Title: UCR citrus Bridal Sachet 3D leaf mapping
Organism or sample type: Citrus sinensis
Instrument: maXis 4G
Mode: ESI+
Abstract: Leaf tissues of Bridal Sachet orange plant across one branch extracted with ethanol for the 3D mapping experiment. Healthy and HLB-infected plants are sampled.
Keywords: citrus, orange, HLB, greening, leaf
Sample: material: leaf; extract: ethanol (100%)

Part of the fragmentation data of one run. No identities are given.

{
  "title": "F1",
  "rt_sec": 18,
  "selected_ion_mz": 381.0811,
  "peaks": [[381.0795, 1000], [303.0652, 70], [284.0080, 55], [231.0836, 62], [222.0862, 65], [218.0721, 67], [183.0000, 77], [128.0714, 57], [116.0682, 77], [116.0585, 57]]
}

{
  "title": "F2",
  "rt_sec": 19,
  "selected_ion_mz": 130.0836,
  "peaks": [[130.0845, 1000], [84.0768, 418]]
}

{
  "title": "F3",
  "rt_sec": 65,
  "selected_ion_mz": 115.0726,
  "peaks": [[115.0735, 1000], [108.9552, 174], [97.9624, 51], [97.0614, 694], [93.0311, 61], [92.9468, 68], [91.9382, 35], [90.9420, 96]]
}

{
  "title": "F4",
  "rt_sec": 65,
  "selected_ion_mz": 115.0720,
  "peaks": [[115.0720, 1000], [98.0637, 74], [97.0592, 484], [90.9465, 61]]
}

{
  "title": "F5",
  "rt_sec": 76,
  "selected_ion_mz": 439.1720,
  "peaks": [[439.1754, 1000], [437.1725, 221], [364.1344, 146], [310.1233, 131], [249.9914, 221], [202.0869, 127], [191.1184, 198], [160.9284, 135], [160.0717, 356], [148.0726, 251]]
}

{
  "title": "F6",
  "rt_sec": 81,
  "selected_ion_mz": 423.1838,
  "peaks": [[423.1880, 1000], [383.0210, 131], [344.0180, 151], [334.0896, 121], [287.0272, 222], [266.0615, 157], [261.1292, 131], [257.9650, 187], [250.0009, 151], [172.0755, 202]]
}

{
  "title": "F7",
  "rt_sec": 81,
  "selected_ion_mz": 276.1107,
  "peaks": [[276.1114, 1000], [266.9535, 203], [259.1143, 122], [246.9824, 211], [229.9948, 130], [215.8930, 154], [190.1071, 154], [172.0845, 268], [144.1056, 667], [83.0452, 350]]
}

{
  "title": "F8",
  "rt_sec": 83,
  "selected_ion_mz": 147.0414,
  "peaks": [[147.0443, 1000], [136.9903, 110], [134.9722, 114], [123.9650, 136], [119.0515, 132], [118.9378, 70], [112.9872, 154], [112.0747, 79], [104.0527, 158], [91.0502, 132]]
}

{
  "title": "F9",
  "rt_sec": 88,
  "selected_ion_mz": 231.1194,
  "peaks": [[231.1224, 1000], [181.0286, 91], [149.0829, 85], [128.9503, 73], [116.9832, 57], [99.0388, 118]]
}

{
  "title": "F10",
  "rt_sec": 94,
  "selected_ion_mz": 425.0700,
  "peaks": [[425.0729, 1000], [423.1674, 93], [406.1721, 90], [405.1082, 87], [381.0891, 202], [339.0701, 80], [216.0631, 93], [177.0542, 183], [149.0588, 106], [145.0249, 128]]
}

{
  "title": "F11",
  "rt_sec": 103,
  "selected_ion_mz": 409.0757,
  "peaks": [[409.0771, 1000], [407.1883, 186], [335.1038, 92], [260.1076, 99], [259.1112, 99], [251.0143, 89], [233.0254, 521], [199.0187, 105], [177.0507, 359], [145.0322, 115]]
}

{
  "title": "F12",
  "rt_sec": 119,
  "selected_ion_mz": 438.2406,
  "peaks": [[438.2461, 846], [373.6686, 654], [362.0685, 500], [326.0660, 577], [315.0476, 596], [289.0646, 1000], [274.0642, 519], [265.0354, 538], [231.0480, 596], [180.9514, 577]]
}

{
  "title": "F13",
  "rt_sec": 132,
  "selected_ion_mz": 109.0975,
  "peaks": [[109.0981, 1000], [87.0016, 44], [81.0578, 23], [80.0559, 35], [80.0426, 23], [79.0469, 33]]
}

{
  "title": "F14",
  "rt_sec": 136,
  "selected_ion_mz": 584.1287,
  "peaks": [[518.1080, 295], [509.1008, 242], [497.1032, 256], [489.0757, 416], [455.0947, 1000], [437.0799, 280], [387.0404, 425], [369.0284, 217], [314.0814, 242], [305.0422, 193]]
}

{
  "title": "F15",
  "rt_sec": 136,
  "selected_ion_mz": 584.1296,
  "peaks": [[455.1023, 569], [437.0789, 811], [387.0425, 741], [357.3226, 552], [353.1103, 621], [313.0722, 655], [295.0592, 621], [283.0598, 569], [133.0449, 1000], [85.0243, 604]]
}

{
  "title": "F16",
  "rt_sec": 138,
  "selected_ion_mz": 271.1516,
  "peaks": [[271.1520, 1000], [255.9239, 46], [239.1501, 73], [235.0821, 48], [181.1074, 98], [159.0052, 43], [150.0549, 43], [135.0397, 66], [130.9988, 50]]
}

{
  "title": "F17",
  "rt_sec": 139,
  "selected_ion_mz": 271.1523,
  "peaks": [[271.1522, 1000], [263.0683, 43], [259.0583, 58], [250.0332, 60], [249.1069, 36], [236.1087, 63], [211.0634, 57], [132.0623, 36], [130.9984, 45], [97.0948, 46]]
}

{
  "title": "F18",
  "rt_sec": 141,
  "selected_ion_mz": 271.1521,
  "peaks": [[271.1523, 1000], [246.0386, 86], [146.9982, 47], [124.1194, 44]]
}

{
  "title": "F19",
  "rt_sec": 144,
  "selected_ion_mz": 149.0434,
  "peaks": [[149.0422, 1000], [134.0356, 114], [133.0105, 138], [114.9969, 180], [87.0333, 180]]
}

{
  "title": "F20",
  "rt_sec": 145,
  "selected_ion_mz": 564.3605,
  "peaks": [[564.3631, 1000], [548.3340, 345], [547.3401, 735], [313.0733, 214], [221.1373, 170], [178.0559, 202], [177.0536, 458], [145.0277, 220], [133.0818, 307], [89.0557, 357]]
}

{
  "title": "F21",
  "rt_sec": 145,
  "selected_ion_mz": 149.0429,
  "peaks": [[133.5271, 1000]]
}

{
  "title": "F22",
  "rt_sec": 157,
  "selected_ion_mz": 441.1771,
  "peaks": [[441.1768, 1000], [397.1919, 383], [353.0762, 108], [329.0710, 100], [324.0733, 92], [308.1126, 112], [269.9649, 116], [211.0635, 92], [193.0309, 104], [177.0582, 120]]
}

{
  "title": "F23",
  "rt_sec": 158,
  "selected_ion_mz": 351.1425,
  "peaks": [[351.1396, 1000], [269.0910, 80], [265.1373, 137], [248.1331, 142], [247.1312, 818], [243.0445, 80], [186.0159, 67], [182.0520, 72], [126.9967, 347], [97.0251, 70]]
}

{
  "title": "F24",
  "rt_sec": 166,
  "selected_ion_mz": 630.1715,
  "peaks": [[630.1687, 203], [476.1171, 293], [465.1402, 158], [449.1462, 157], [377.0558, 123], [304.0890, 231], [303.0867, 1000], [177.0535, 175], [153.0155, 139], [129.0512, 99]]
}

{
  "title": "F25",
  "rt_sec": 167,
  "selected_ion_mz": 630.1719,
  "peaks": [[630.1731, 168], [476.1139, 267], [465.1412, 350], [449.1451, 207], [377.0581, 111], [304.0929, 178], [303.0870, 1000], [177.0534, 180], [153.0157, 176], [85.0236, 142]]
}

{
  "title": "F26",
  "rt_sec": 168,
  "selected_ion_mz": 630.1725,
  "peaks": [[630.1670, 227], [476.1189, 171], [465.1372, 267], [449.1507, 281], [331.1020, 127], [304.0929, 256], [303.0872, 1000], [301.0751, 144], [177.0548, 150], [147.0577, 112]]
}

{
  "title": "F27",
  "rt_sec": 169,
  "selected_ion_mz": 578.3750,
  "peaks": [[578.3806, 1000], [561.3583, 216], [271.0614, 237], [210.0640, 200], [183.0994, 131], [177.1123, 131], [150.0470, 139], [133.0843, 245], [103.0712, 171], [89.0566, 163]]
}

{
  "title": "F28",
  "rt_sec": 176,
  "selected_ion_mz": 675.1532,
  "peaks": [[675.1603, 1000], [547.4615, 139], [420.0024, 120], [369.0519, 115], [368.0539, 120], [353.0352, 175], [348.0759, 162], [347.0816, 126], [332.0479, 97], [329.0863, 296]]
}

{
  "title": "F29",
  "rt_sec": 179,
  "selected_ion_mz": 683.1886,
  "peaks": [[614.2103, 121], [524.4312, 133], [377.0894, 1000], [347.0375, 273], [311.1436, 164], [297.1569, 105], [208.0782, 102], [177.1611, 121], [177.0538, 180], [121.0636, 102]]
}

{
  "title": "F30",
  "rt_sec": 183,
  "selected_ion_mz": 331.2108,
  "peaks": [[331.2118, 1000], [329.1938, 431], [315.1210, 21], [270.0306, 17], [237.0858, 16], [199.1243, 20], [194.1192, 20], [177.1049, 18], [149.0544, 33], [147.0306, 16]]
}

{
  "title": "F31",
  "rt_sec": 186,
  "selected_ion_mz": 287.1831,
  "peaks": [[287.1851, 1000], [281.9611, 103], [257.2231, 98], [236.0517, 131], [223.0701, 150], [196.1383, 56], [181.0865, 112], [169.0164, 107], [149.0047, 145], [145.0473, 84]]
}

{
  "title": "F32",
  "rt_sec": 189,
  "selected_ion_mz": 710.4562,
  "peaks": [[710.4586, 1000], [693.4337, 258], [685.1128, 71], [552.5853, 69], [476.9296, 61], [367.1651, 75], [236.1581, 61], [177.1115, 85], [133.0841, 98], [103.0730, 94]]
}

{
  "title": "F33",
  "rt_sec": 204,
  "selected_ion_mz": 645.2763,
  "peaks": [[645.2719, 1000], [485.2031, 66], [484.2154, 66], [483.2175, 126], [445.2365, 63], [419.1112, 88], [331.1176, 90], [304.9085, 80], [304.0923, 63], [283.1964, 66]]
}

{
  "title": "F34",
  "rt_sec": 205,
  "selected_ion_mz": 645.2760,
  "peaks": [[645.2740, 1000], [630.1528, 91], [595.0482, 81], [483.2213, 134], [454.9332, 86], [434.1304, 81], [313.1155, 94], [203.1736, 83], [182.0753, 67], [125.0942, 94]]
}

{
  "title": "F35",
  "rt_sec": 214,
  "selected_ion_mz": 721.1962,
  "peaks": [[718.8000, 98], [542.7064, 85], [501.9341, 85], [208.0680, 226], [207.0656, 1000], [207.0290, 93], [175.0354, 271], [165.1245, 88], [147.0419, 133], [107.0703, 74]]
}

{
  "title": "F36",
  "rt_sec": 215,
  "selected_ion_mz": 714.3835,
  "peaks": [[714.3885, 1000], [711.4065, 140], [696.3755, 445], [688.3800, 148], [518.2571, 183], [328.2090, 135], [278.1534, 170], [197.1188, 292], [169.1332, 489], [120.0528, 148]]
}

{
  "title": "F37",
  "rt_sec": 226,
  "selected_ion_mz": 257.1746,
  "peaks": [[257.1770, 1000], [238.0185, 123], [237.2238, 71], [219.0166, 67], [195.0178, 75], [184.9886, 87], [174.9694, 131], [130.9994, 115], [89.0565, 63]]
}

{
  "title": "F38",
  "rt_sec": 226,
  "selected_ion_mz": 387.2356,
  "peaks": [[387.2353, 1000], [371.2229, 58], [357.8273, 109], [353.1795, 58], [331.0870, 58], [308.1526, 77], [278.0191, 80], [274.9731, 62], [214.8651, 73], [123.9562, 131]]
}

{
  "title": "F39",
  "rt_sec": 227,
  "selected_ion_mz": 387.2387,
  "peaks": [[387.2344, 1000], [368.0590, 142], [340.1462, 138], [334.0482, 119], [325.0656, 142], [318.1089, 124], [308.0347, 133], [193.1426, 202], [177.1073, 115], [171.0991, 147]]
}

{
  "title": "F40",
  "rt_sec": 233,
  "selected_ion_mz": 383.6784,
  "peaks": [[383.6767, 1000], [374.6739, 65], [362.9782, 65], [347.1662, 106], [328.1135, 75], [250.9681, 101], [223.0307, 80], [197.0464, 60], [179.0763, 75], [107.0538, 63]]
}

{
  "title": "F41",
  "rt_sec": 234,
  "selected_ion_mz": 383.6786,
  "peaks": [[383.6785, 1000], [375.1757, 121], [374.6730, 146], [369.6775, 84], [369.1744, 57], [355.1246, 62], [321.6806, 106], [225.1262, 51], [212.1016, 57], [107.0471, 53]]
}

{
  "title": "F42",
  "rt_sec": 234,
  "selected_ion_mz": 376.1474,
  "peaks": [[376.1472, 1000], [367.1360, 58], [319.8103, 60], [310.9106, 48], [302.1038, 66], [278.0831, 52], [218.9669, 56], [206.0410, 48], [196.0763, 42], [130.0602, 117]]
}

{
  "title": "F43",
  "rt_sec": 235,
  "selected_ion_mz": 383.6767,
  "peaks": [[383.6780, 1000], [375.1746, 110], [360.1819, 90], [313.1393, 81], [297.0952, 61], [271.9816, 57], [265.9372, 63], [256.9969, 53], [199.0345, 51], [130.0645, 61]]
}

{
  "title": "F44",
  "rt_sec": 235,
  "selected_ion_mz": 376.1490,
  "peaks": [[376.1502, 1000], [366.2484, 82], [357.1495, 76], [330.1263, 98], [280.0803, 98], [232.0229, 82], [223.0832, 108], [182.0891, 89], [157.0091, 79], [105.0301, 76]]
}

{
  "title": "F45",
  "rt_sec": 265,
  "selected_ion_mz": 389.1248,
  "peaks": [[389.1280, 1000], [387.2538, 110], [379.6994, 153], [372.2450, 149], [360.0833, 132], [359.0894, 342], [328.9952, 125], [296.9797, 114], [262.0203, 114], [163.0719, 110]]
}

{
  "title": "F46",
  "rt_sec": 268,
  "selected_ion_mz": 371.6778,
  "peaks": [[371.6797, 1000], [349.6716, 306], [342.0963, 181], [340.6561, 231], [327.6561, 255], [307.0080, 190], [244.1244, 148], [233.0998, 185], [217.0747, 148], [204.0979, 171]]
}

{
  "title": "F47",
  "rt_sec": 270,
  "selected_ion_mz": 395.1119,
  "peaks": [[395.1130, 1000], [365.0651, 194], [329.1991, 57], [316.1561, 48], [290.9341, 59], [273.1010, 59], [273.0177, 81], [267.1660, 93], [250.9771, 57], [234.1012, 48]]
}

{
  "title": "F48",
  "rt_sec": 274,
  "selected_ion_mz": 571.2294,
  "peaks": [[571.2341, 1000], [324.1790, 151], [323.1768, 548], [305.1671, 75], [177.1255, 137], [160.1151, 149], [159.1149, 600], [147.0527, 93], [117.0661, 167], [115.0573, 66]]
}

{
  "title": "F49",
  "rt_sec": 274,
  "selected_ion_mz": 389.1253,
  "peaks": [[389.1259, 1000], [374.0994, 281], [360.0806, 82], [359.0797, 560], [344.0596, 103], [315.0595, 66], [313.0771, 69], [287.0595, 88], [286.0814, 94], [199.0356, 66]]
}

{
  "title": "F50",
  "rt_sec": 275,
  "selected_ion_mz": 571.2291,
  "peaks": [[571.2319, 1000], [569.2922, 69], [526.5118, 47], [324.1749, 52], [323.1767, 200], [178.1300, 37], [177.1262, 68], [159.1160, 194], [127.0384, 45], [117.0677, 39]]
}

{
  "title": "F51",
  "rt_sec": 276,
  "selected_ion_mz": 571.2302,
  "peaks": [[571.2306, 1000], [569.2908, 126], [526.5103, 160], [427.9043, 90], [324.1780, 99], [323.1725, 96], [177.1244, 111], [159.1156, 268], [117.0665, 87], [94.0757, 96]]
}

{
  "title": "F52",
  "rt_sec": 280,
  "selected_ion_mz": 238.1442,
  "peaks": [[238.1457, 1000], [222.9894, 98], [213.9743, 123], [208.9947, 102], [206.9981, 115], [200.1108, 131], [179.1257, 98], [178.1189, 221], [149.0115, 107], [148.0719, 107]]
}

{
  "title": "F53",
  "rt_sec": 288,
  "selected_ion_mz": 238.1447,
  "peaks": [[238.1461, 1000], [227.0196, 45], [222.9900, 77], [179.1135, 86], [178.9880, 89], [178.1223, 208], [177.0211, 47], [155.9832, 74], [148.0733, 86]]
}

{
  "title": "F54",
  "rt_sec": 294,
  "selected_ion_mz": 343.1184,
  "peaks": [[343.1204, 1000], [330.0732, 146], [329.0693, 35], [328.0950, 64], [314.0794, 85], [313.0732, 644], [312.0641, 152], [285.0746, 150], [284.0679, 220], [153.0159, 77]]
}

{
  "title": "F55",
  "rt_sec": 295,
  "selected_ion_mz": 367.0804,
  "peaks": [[367.0815, 1000], [365.1021, 266], [357.6711, 161], [342.9496, 124], [276.9566, 106], [268.0232, 115], [225.0603, 156], [219.0191, 101], [174.9847, 128], [101.0679, 119]]
}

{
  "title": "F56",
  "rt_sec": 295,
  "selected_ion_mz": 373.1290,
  "peaks": [[373.1325, 1000], [358.1053, 97], [357.0975, 71], [344.0859, 78], [343.0816, 148], [340.0940, 72], [329.1017, 48], [327.0908, 114], [327.0496, 54], [315.0953, 125]]
}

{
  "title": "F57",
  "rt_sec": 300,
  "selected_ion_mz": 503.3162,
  "peaks": [[503.3170, 1000], [490.7773, 86], [436.2120, 103], [382.1227, 112], [354.9199, 95], [325.1033, 95], [313.8945, 121], [237.2001, 138], [194.9649, 86], [83.0802, 99]]
}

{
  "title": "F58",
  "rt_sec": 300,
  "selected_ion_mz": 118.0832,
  "peaks": [[118.0829, 1000], [87.5220, 168], [76.9283, 106], [75.9419, 53]]
}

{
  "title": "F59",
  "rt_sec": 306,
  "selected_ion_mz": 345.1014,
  "peaks": [[345.0985, 1000], [314.0361, 122], [313.0826, 100], [287.0723, 253], [269.2506, 122], [230.9426, 136], [181.0037, 113], [177.0183, 118], [147.1172, 122], [95.0432, 118]]
}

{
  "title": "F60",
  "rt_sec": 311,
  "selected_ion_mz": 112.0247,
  "peaks": [[112.0259, 1000], [97.0051, 91], [94.0128, 91], [93.0174, 231]]
}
